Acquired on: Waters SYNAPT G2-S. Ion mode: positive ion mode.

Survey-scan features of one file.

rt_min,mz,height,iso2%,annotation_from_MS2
13.47,835.6103,2.3e4,-,
13.47,301.2152,1.4e4,-,
13.47,520.2771,1.3e4,-,
13.47,461.2628,1.2e4,-,
13.47,839.5629,1.1e4,-,
13.47,795.5366,9.6e3,-,
13.47,436.3533,9.0e3,-,
13.55,524.3696,8.3e6,8,LPC 18:0; C26H54NO7P [M+H]+
13.55,506.3586,5.5e5,-,C26H53NO6P+
13.55,104.1073,1.5e5,-,
13.55,658.5067,3.0e4,-,
13.55,614.4810,2.6e4,-,
13.55,525.4106,1.4e4,-,
13.55,679.4363,1.0e4,-,
13.61,546.3508,4.4e6,4,C26H54NNaO7P+
13.61,562.3247,8.4e5,9,
13.61,487.2776,5.0e5,3,
13.61,627.4679,3.1e4,-,
13.61,503.2515,2.6e4,-,
13.61,570.4550,1.7e4,-,
13.61,646.2754,1.3e4,-,
13.61,443.3322,9.0e3,-,
13.61,263.2362,8.6e3,-,
13.70,550.3843,2.0e5,-,LPC 20:1; C28H56NO7P [M+H]+
13.70,650.4360,7.6e4,-,
13.70,523.3551,3.3e4,-,
13.70,588.3412,2.0e4,-,
13.76,780.5474,4.0e6,13,C42H80NNaO8P+
13.76,758.5661,2.9e6,-,C42H81NO8P+
13.76,796.5221,6.7e5,16,
13.76,806.5629,5.2e5,-,
13.76,572.3662,1.3e5,22,
13.76,721.4746,1.2e5,10,
13.76,786.5934,9.8e4,-,C44H85NO8P+
13.76,830.5570,9.0e4,-,
13.76,672.4177,7.5e4,-,
13.76,518.3193,5.8e4,-,
13.76,824.5552,2.3e4,9,
13.76,812.5165,2.3e4,-,
13.76,747.4893,1.8e4,-,
13.76,700.4483,1.7e4,-,
13.76,269.2256,1.5e4,-,
13.76,513.2927,1.4e4,-,
13.76,597.4823,1.3e4,-,
13.76,755.5347,1.2e4,-,
13.76,480.3790,1.0e4,-,
13.76,821.5493,1.0e4,-,
13.76,825.5209,9.5e3,-,
13.76,836.5073,9.3e3,-,
13.76,698.4336,8.8e3,-,
13.84,832.5783,3.6e5,-,
13.84,848.5476,1.3e5,-,
13.84,829.5521,6.6e4,-,
13.84,844.5389,4.6e4,64,
13.84,824.5411,4.5e4,-,
13.84,820.5342,3.4e4,-,
13.84,702.4651,2.9e4,-,
13.84,737.4490,2.5e4,15,
13.84,686.4346,2.5e4,-,
13.84,774.5014,2.1e4,-,
13.84,794.5241,1.5e4,-,
13.84,788.6023,1.2e4,-,
13.84,548.2980,1.2e4,-,
13.84,575.2409,1.2e4,-,
13.84,575.4999,9.0e3,-,
13.84,834.5073,8.9e3,-,
13.84,730.4606,8.5e3,-,
13.91,535.2494,1.4e4,-,
13.91,752.5179,1.3e4,-,
13.91,772.5439,1.1e4,-,
13.91,824.5713,9.8e3,-,
13.97,313.2729,3.3e4,-,
13.97,706.4980,1.4e4,-,
13.97,728.4797,9.0e3,-,
14.05,810.5964,2.9e5,-,PC 38:4; C46H84NO8P [M+H]+
14.05,762.5034,1.1e5,13,
14.05,779.5375,6.4e4,-,
14.05,790.5206,5.2e4,-,
14.05,339.2881,2.7e4,-,
14.05,812.5047,2.4e4,-,
14.05,839.5188,1.1e4,-,
14.05,410.2344,1.0e4,-,
14.11,538.3842,9.5e4,6,LPC 19:0; C27H56NO7P [M+H]+
14.11,816.5353,4.8e4,-,
14.11,784.4857,4.1e4,-,
14.11,621.4847,3.4e4,-,
14.11,510.3893,2.6e4,-,
14.11,610.1811,1.0e4,-,
14.11,283.2623,1.0e4,-,
14.20,793.5525,1.6e4,-,
14.20,678.4662,1.3e4,-,
14.20,651.5312,1.2e4,-,
14.26,560.3660,7.7e4,-,
14.26,812.6054,4.6e4,8,
14.26,849.5520,4.3e4,-,
14.26,838.5174,2.8e4,-,
14.26,814.5316,2.7e4,-,
14.26,311.1252,2.3e4,-,
14.26,532.3707,2.3e4,-,
14.26,576.3398,1.8e4,-,
14.26,704.4822,1.2e4,-,
14.26,728.5182,1.0e4,-,
14.34,826.5316,9.7e5,17,
14.34,806.5616,6.9e5,-,
14.34,784.5807,4.0e5,-,
14.34,832.5778,3.6e5,-,
14.34,842.5056,1.8e5,-,
14.34,800.5163,1.8e5,-,C44H76NO8P [M+Na]+
14.34,778.5344,1.5e5,-,
14.34,822.5404,1.2e5,-,
14.34,776.5157,8.4e4,-,
14.34,788.5185,6.4e4,-,
14.34,810.5038,4.8e4,-,
14.34,767.4587,3.2e4,16,
14.34,816.4895,3.2e4,-,
14.34,818.5625,2.9e4,-,
14.34,849.5025,2.8e4,-,
14.34,796.5806,2.4e4,-,
14.34,831.4933,2.4e4,35,
14.34,647.4989,2.0e4,-,
14.34,836.5332,2.0e4,-,
14.34,685.4310,1.9e4,-,
14.34,726.4646,1.8e4,-,
14.34,747.4910,1.7e4,-,
14.34,518.3196,1.5e4,-,
14.34,750.5004,1.5e4,-,
14.34,845.5123,1.3e4,-,
14.34,700.4479,1.3e4,-,
14.34,773.5050,1.3e4,-,
14.41,843.5788,1.0e5,-,
14.41,799.5424,6.6e4,-,
14.41,533.3718,3.1e4,-,
14.41,792.4892,1.8e4,-,
14.41,834.5289,1.1e4,-,
14.47,755.5297,3.8e5,-,
14.47,733.5140,3.0e5,-,
14.47,712.5025,2.1e4,-,
14.47,766.4899,1.8e4,-,
14.47,598.4854,1.2e4,-,
14.47,133.0861,1.1e4,-,
14.47,177.1121,1.0e4,-,
14.55,804.5495,8.2e5,-,PC 38:7; C46H78NO8P [M+H]+
14.55,645.4622,3.2e5,-,
14.55,667.4749,2.3e5,-,
14.55,754.5336,7.2e4,-,
14.55,689.4876,5.3e4,-,
14.61,774.5594,1.1e4,-,
14.70,738.5027,5.0e4,-,
14.70,385.2721,2.4e4,-,
14.70,760.4841,2.1e4,-,
14.70,597.4845,2.0e4,-,
14.76,579.2666,2.1e4,-,
14.76,279.0926,1.5e4,-,
14.76,539.2737,1.2e4,-,
14.76,832.6328,9.0e3,-,
14.84,830.5651,8.8e5,-,
14.84,793.4846,1.3e4,-,
14.84,794.6010,1.2e4,-,
14.90,760.5809,5.2e5,9,PC 34:1; C42H82NO8P [M+H]+
14.90,552.3994,4.9e4,7,LPC 20:0; C28H58NO7P [M+H]+
14.90,413.2638,3.3e4,-,
14.90,793.4751,1.4e4,-,
14.90,766.5316,1.3e4,-,
14.97,834.5960,2.1e5,13,PC 40:6; C48H84NO8P [M+H]+
14.97,434.2341,9.8e4,-,
14.97,309.2201,2.1e4,-,
14.97,436.2467,1.5e4,-,
14.97,734.5648,1.1e4,-,
15.05,663.4507,3.1e6,9,Tris(2;4-di-tert-butylphenyl)phosphate; C42H63O4P [M+H]+
15.05,685.4326,5.7e5,9,
15.05,782.5620,5.2e5,-,C42H82NNaO8P+
15.05,607.3886,4.2e5,7,
15.05,495.2637,1.7e5,8,C30H40O4P+
15.05,551.3261,1.3e5,-,
15.05,439.2016,8.7e4,-,
15.05,327.0771,6.0e4,-,
15.05,383.1395,5.9e4,-,
15.05,812.5365,5.7e4,-,
15.05,456.2158,5.3e4,-,
15.05,478.1979,4.0e4,-,
15.05,790.5546,4.0e4,-,
15.05,574.3817,3.4e4,-,
15.05,800.5363,2.7e4,-,
15.05,494.1716,2.3e4,-,
15.05,814.5469,2.0e4,14,
15.05,723.4894,1.5e4,-,
15.05,472.1893,1.5e4,-,
15.05,816.5756,1.3e4,-,
15.05,839.5573,1.1e4,-,
15.05,820.5497,9.6e3,-,
15.05,251.0462,9.4e3,-,
15.05,590.3553,8.6e3,-,
15.11,701.4065,2.1e5,14,
15.11,680.4683,2.1e5,-,
15.11,665.7928,1.3e5,-,
15.11,724.4938,3.2e4,-,
15.11,597.4846,1.8e4,-,
15.11,708.5082,1.6e4,-,
15.20,622.4359,1.9e5,-,
15.20,636.7764,1.3e5,-,
15.20,738.5030,5.0e4,-,
15.20,764.5181,4.3e4,-,
15.20,760.4842,1.9e4,-,
15.20,786.5018,1.6e4,-,
15.20,788.5324,1.4e4,-,
15.20,337.2726,1.0e4,-,
15.20,531.2670,9.9e3,-,
15.26,578.4104,1.0e5,-,
15.26,791.5565,6.7e4,-,
15.26,838.5534,3.5e4,-,
15.26,623.5000,1.9e4,27,
15.26,815.5663,1.8e4,-,
15.26,221.1377,1.4e4,-,
15.26,133.0859,1.3e4,-,
15.26,177.1119,1.2e4,-,
15.26,714.5038,1.0e4,-,
15.34,725.5166,4.3e5,-,
15.34,750.5086,5.8e4,-,
15.34,736.4836,2.6e4,-,
15.34,793.5545,1.9e4,-,
15.34,717.5040,1.9e4,-,
15.34,780.5037,1.7e4,-,
15.34,788.5389,1.4e4,-,
15.34,768.5477,1.2e4,-,
15.34,746.5657,1.2e4,-,
15.34,747.5686,1.0e4,-,
15.34,772.5818,9.9e3,-,
15.41,806.5650,6.4e5,17,PC 38:6; C46H80NO8P [M+H]+
15.41,681.4905,4.7e5,-,
15.41,704.5068,1.4e5,-,
15.41,787.5984,3.8e4,-,
15.41,814.5398,2.5e4,-,
15.41,818.5637,2.5e4,-,
15.41,840.5618,1.8e4,-,
15.41,740.5152,1.1e4,-,
15.41,441.2950,9.6e3,-,
15.47,828.5466,2.1e5,-,C46H80NO8P [M+Na]+
15.47,844.5213,2.1e5,20,
15.47,659.2558,4.1e4,-,
15.47,661.2676,3.7e4,-,
15.47,665.2638,3.3e4,-,
15.47,467.2026,2.3e4,-,
15.47,483.1769,1.8e4,-,
15.47,681.2372,1.8e4,-,
15.47,769.4787,1.3e4,-,
15.47,599.4999,1.0e4,-,
15.55,802.5316,2.9e5,-,C44H78NNaO8P+
15.55,623.3135,2.3e5,5,
15.55,818.5056,2.3e5,21,
15.55,643.2821,1.7e5,-,
15.55,595.2825,1.3e5,6,
15.55,645.2951,9.9e4,-,
15.55,639.2872,4.6e4,11,
15.55,730.5341,4.5e4,-,
15.55,617.2646,3.6e4,-,
15.55,824.5499,3.2e4,-,
15.55,830.4994,1.8e4,-,
15.55,768.4894,1.8e4,-,
15.55,810.5194,1.3e4,-,
15.55,619.2815,1.1e4,-,
15.55,743.4588,1.1e4,-,
15.55,465.2332,1.1e4,-,
15.55,363.2875,1.0e4,-,
15.55,667.2795,1.0e4,-,
15.55,759.4312,9.0e3,-,
15.61,341.3039,2.4e5,2,
15.61,603.2898,1.4e5,14,
15.61,313.2727,1.4e5,-,
15.61,565.3108,1.3e5,6,
15.61,583.3211,1.2e5,5,
15.61,756.5494,1.1e5,-,PC 34:3; C42H78NO8P [M+H]+
15.61,537.2797,6.0e4,-,
15.61,621.2986,5.2e4,-,
15.61,778.5313,5.0e4,-,
15.61,555.2902,4.4e4,-,
15.61,361.2722,4.3e4,-,
15.61,794.5060,3.6e4,-,
15.61,339.2878,3.2e4,-,
15.61,808.5069,2.3e4,-,
15.61,752.5159,2.3e4,-,
15.61,548.2930,2.1e4,-,
15.61,498.2803,1.8e4,-,
15.61,585.2791,1.6e4,-,
15.61,520.2619,1.4e4,-,
15.61,269.2256,1.4e4,-,
15.61,480.2701,1.4e4,-,
15.61,421.2690,1.1e4,-,
15.61,155.0105,1.0e4,-,
15.61,546.3505,9.3e3,-,
15.61,784.5129,9.0e3,-,
15.70,526.3111,2.9e4,-,
15.70,563.2950,1.6e4,-,
15.70,581.3051,1.5e4,-,
15.70,508.3005,1.5e4,-,
15.70,570.2787,1.3e4,-,
15.70,546.2796,1.2e4,-,
15.70,637.2651,1.2e4,-,
15.90,814.4765,1.2e4,-,
15.90,814.5343,1.1e4,-,
15.90,827.0557,1.1e4,-,
15.96,808.7896,1.6e4,-,
15.96,808.9403,1.4e4,-,
15.96,808.9871,1.1e4,-,
15.96,808.6418,1.1e4,-,
15.96,814.3365,1.1e4,-,
15.96,808.6904,1.0e4,-,
15.96,839.3470,9.4e3,-,
15.96,826.9654,8.9e3,-,
15.96,763.1813,8.7e3,-,
16.05,808.7430,1.9e4,-,
16.05,808.8404,1.4e4,-,
16.11,113.9638,1.4e4,-,
16.19,246.8617,5.1e4,5,
16.19,318.7911,1.2e4,-,
16.19,218.8669,9.7e3,-,
